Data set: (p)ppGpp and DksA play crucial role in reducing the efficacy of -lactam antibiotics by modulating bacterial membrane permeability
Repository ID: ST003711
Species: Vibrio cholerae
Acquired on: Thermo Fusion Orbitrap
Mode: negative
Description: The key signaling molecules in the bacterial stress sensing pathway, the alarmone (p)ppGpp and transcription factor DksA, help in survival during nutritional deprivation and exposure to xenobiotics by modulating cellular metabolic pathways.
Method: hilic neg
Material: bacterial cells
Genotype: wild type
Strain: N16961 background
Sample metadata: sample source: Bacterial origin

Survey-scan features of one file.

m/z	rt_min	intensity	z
552.498	4.45	6.0e3	-
236.105	4.45	5.3e3	-
165.019	4.48	3.6e4	-
349.125	4.48	2.4e4	-
627.281	4.48	2.1e4	-
201.968	4.48	2.0e4	-
185.994	4.48	1.2e4	-
282.809	4.48	6.6e3	-
72.009	4.48	6.6e3	-
260.061	4.48	6.3e3	-
178.943	4.48	5.6e3	-
354.106	4.48	5.4e3	-
104.954	4.48	5.3e3	-
206.017	4.51	1.5e4	-
248.033	4.51	1.5e4	-
290.841	4.51	9.2e3	-
613.266	4.51	8.7e3	-
326.111	4.51	7.8e3	-
266.796	4.51	7.8e3	-
281.107	4.51	5.2e3	-
310.898	4.51	5.2e3	-
614.274	4.54	4.2e4	2
147.045	4.54	3.0e4	-
238.004	4.54	2.5e4	-
649.713	4.54	1.5e4	2
240.002	4.54	1.0e4	-
217.119	4.54	8.8e3	-
222.030	4.54	8.0e3	-
135.050	4.54	7.4e3	-
292.838	4.54	7.3e3	-
278.822	4.54	6.9e3	-
277.015	4.54	6.3e3	-
92.025	4.54	6.2e3	-
93.009	4.54	5.6e3	-
136.863	4.54	5.3e3	-
364.773	4.54	5.1e3	-
266.088	4.57	2.7e4	-
262.049	4.57	1.7e4	-
173.082	4.57	1.4e4	-
351.177	4.57	1.1e4	-
